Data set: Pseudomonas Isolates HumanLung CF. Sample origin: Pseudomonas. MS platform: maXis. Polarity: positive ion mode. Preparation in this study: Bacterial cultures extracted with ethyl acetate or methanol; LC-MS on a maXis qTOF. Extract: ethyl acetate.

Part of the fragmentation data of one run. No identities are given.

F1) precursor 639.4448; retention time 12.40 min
523.0485 <1000>
569.3103 <934>
637.5420 <934>
477.5439 <867>
226.9500 <834>
259.1135 <817>
436.8626 <817>
379.1681 <800>
381.3057 <800>
207.9301 <783>
158.9613 <767>
184.1051 <750>
265.9588 <750>
283.2666 <750>
215.1234 <733>
321.2503 <733>
635.4542 <733>
268.9671 <717>
569.0562 <717>
216.9218 <683>
368.1116 <683>
430.9156 <683>

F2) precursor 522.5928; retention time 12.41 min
270.2815 <1000>
455.3117 <729>
486.2835 <495>
162.9411 <486>
307.1859 <486>
251.0080 <477>
213.0739 <458>
435.1095 <458>
265.9670 <449>
276.0844 <449>
177.1134 <439>
135.0019 <421>
401.4727 <421>
519.1653 <421>
519.3194 <421>
384.4708 <393>
385.8804 <393>
516.4895 <393>
191.0864 <365>
389.8654 <365>
465.2116 <365>
163.1138 <355>

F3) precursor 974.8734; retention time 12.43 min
226.9502 <1000>
315.1080 <241>
362.9262 <191>
903.7563 <187>
430.9185 <149>
294.9366 <142>
314.2244 <139>
634.8930 <135>
770.8652 <134>
311.2197 <130>
315.2249 <127>
498.9089 <125>
702.8635 <114>
703.8602 <112>
838.8422 <102>
903.5753 <92>
435.8278 <87>
971.7684 <83>
327.2291 <81>
313.2377 <79>
807.0751 <79>
964.2723 <74>

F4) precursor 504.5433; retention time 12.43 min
437.2371 <1000>
438.2393 <621>
501.3729 <545>
365.1402 <515>
501.3083 <515>
226.9573 <508>
113.0414 <477>
383.1923 <462>
333.6741 <454>
95.0858 <432>
477.2005 <424>
325.3746 <417>
227.1252 <401>
111.0407 <394>
353.1803 <364>
337.1283 <356>
457.2711 <356>
501.7745 <356>
331.1928 <348>
435.2257 <348>
291.2155 <341>
171.0653 <333>

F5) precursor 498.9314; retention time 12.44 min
226.9521 <1000>
362.9262 <125>
158.9638 <119>
463.2776 <79>
294.9380 <75>
227.9564 <73>
455.3120 <45>
497.2766 <43>

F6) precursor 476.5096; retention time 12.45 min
474.3581 <1000>
135.0026 <861>
270.9765 <832>
473.3441 <653>
285.0891 <624>
196.1665 <495>
238.2536 <485>
421.9101 <475>
474.3033 <465>
441.7584 <455>
473.2797 <455>
269.9535 <436>
271.9774 <436>
411.2426 <436>
275.1728 <416>
364.8970 <406>
459.2764 <386>
389.7202 <376>
139.0941 <356>
289.1177 <356>
389.1744 <356>
433.3310 <356>

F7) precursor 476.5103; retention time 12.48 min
270.9785 <1000>
459.2746 <698>
474.2906 <585>
135.0021 <534>
305.1497 <434>
306.1689 <390>
431.2879 <383>
133.0810 <333>
275.9525 <333>
407.1058 <333>
474.3412 <308>
158.9633 <302>
460.5464 <289>
227.9508 <283>
317.8431 <283>
257.1033 <277>
338.0573 <270>
355.1915 <270>
420.8813 <264>
359.9544 <258>
354.2173 <251>
98.0932 <245>

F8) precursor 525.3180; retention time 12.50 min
522.5600 <1000>
270.2801 <797>
522.5888 <712>
270.9813 <474>
456.1521 <474>
275.1237 <466>
455.3226 <466>
458.9580 <441>
189.0898 <407>
256.9599 <398>
459.8121 <398>
184.8892 <381>
209.1170 <381>
292.9331 <381>
166.0879 <373>
457.2862 <373>
270.3103 <364>
393.0507 <347>
417.0250 <347>
522.2989 <347>
61.8935 <339>
189.0159 <339>

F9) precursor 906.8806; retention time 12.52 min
226.9522 <1000>
566.8861 <273>
430.9144 <270>
903.5651 <239>
362.9298 <208>
634.8741 <204>
294.9393 <148>
770.8481 <127>
838.8450 <125>
158.9643 <117>
904.5728 <117>
903.7452 <116>
498.9081 <102>
702.8593 <99>
904.5255 <88>
761.4891 <80>
904.7432 <77>
270.9743 <76>
635.8919 <74>
694.8700 <72>
758.8688 <70>
387.3122 <69>

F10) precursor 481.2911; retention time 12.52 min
441.2962 <1000>
226.9513 <571>
478.4908 <538>
356.1366 <471>
332.1748 <422>
478.2920 <389>
265.9569 <364>
321.2855 <355>
478.7838 <355>
295.1092 <347>
448.8115 <347>
271.2396 <339>
318.1620 <339>
391.2495 <339>
443.0305 <331>
435.2133 <322>
400.7992 <306>
477.6656 <306>
479.2509 <298>
442.3099 <289>
